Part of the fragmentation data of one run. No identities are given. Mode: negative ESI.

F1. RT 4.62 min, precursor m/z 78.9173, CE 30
strong (>30%): 78.9172

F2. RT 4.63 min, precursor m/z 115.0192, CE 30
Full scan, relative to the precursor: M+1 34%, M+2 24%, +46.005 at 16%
strong (>30%): 115.0194
medium (5-30%): 84.3614

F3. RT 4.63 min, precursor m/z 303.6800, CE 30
strong (>30%): 222.7636 224.7616
medium (5-30%): 221.8409 303.6790 265.7913 267.7874
weak (<5%): 233.2902 142.1708

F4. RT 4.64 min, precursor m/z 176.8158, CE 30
strong (>30%): 176.8158
medium (5-30%): 78.9173
weak (<5%): 115.0190 151.9147

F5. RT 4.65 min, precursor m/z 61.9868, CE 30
strong (>30%): 61.9868

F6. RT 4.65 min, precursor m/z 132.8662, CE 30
strong (>30%): 132.8662
weak (<5%): 57.0097 94.8990 81.9592

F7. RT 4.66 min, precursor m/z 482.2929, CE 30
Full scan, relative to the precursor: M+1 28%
strong (>30%): 482.2927
weak (<5%): 53.5873 197.4393 120.5700

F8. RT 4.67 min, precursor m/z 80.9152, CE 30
strong (>30%): 80.9152

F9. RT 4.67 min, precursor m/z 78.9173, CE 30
strong (>30%): 78.9172

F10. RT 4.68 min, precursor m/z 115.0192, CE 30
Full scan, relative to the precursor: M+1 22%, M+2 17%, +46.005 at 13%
strong (>30%): 115.0194
medium (5-30%): 59.3459 65.1647 83.7457

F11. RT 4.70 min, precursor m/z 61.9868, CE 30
strong (>30%): 61.9868

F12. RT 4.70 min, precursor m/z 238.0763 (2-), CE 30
strong (>30%): 238.0763 96.9584
medium (5-30%): 379.1936
weak (<5%): 355.6055 105.1950 258.6629 76.3285

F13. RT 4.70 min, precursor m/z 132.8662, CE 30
strong (>30%): 132.8661
weak (<5%): 72.0814

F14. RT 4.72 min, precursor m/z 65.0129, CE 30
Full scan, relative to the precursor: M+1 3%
strong (>30%): 65.0129
weak (<5%): 52.2770

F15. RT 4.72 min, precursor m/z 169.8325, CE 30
strong (>30%): 134.8637
medium (5-30%): 132.8661 169.8324

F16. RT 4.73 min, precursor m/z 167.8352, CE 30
strong (>30%): 132.8662
medium (5-30%): 167.8353

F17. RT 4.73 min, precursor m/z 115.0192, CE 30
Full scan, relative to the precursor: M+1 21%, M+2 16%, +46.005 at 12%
strong (>30%): 115.0192
medium (5-30%): 112.0862 93.9284 56.9784

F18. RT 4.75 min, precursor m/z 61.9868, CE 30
strong (>30%): 61.9867

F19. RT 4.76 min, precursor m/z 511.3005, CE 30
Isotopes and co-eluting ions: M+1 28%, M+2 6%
strong (>30%): 61.9868
weak (<5%): 448.3030

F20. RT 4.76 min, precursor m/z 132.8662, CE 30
strong (>30%): 132.8662
weak (<5%): 130.8022 79.1944

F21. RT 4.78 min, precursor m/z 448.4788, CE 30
strong (>30%): 74.0231
medium (5-30%): 386.3045

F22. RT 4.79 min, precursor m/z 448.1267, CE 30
strong (>30%): 74.0231
medium (5-30%): 386.3049
weak (<5%): 112.0731

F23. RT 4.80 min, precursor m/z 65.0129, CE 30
strong (>30%): 65.0129
weak (<5%): 64.0052

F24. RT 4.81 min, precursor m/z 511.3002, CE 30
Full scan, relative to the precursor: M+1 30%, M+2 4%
strong (>30%): 61.9867
medium (5-30%): 448.3065

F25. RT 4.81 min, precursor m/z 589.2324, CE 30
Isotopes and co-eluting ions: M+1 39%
strong (>30%): 543.2271 499.2377
medium (5-30%): 497.2217 127.5546 363.5225 189.7092 91.2334 142.2454 51.1409 78.4829

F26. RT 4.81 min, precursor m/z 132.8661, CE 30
strong (>30%): 132.8660
weak (<5%): 108.4336 124.1953 125.1221 74.5985 53.7185

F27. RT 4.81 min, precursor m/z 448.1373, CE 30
strong (>30%): 74.0231
medium (5-30%): 386.3047
weak (<5%): 112.0730

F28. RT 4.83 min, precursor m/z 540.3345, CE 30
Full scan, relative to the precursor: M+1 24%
strong (>30%): 540.3344
weak (<5%): 60.0363 60.0400 304.2130 513.1010 91.9099 120.8548 191.8084 216.8366

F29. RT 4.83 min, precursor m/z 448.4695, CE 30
strong (>30%): 74.0231
medium (5-30%): 386.3048

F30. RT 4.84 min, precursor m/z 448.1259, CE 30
strong (>30%): 74.0231
medium (5-30%): 386.3044

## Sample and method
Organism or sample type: Homo sapiens
Acquired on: Thermo Q Exactive Plus Orbitrap
Study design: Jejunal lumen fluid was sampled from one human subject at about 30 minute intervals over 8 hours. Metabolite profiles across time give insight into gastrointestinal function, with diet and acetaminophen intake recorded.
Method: HILIC, negative mode
Time: time point 3
Material: jejunum lumen supernatant
Run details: factor: Time point 3
Project: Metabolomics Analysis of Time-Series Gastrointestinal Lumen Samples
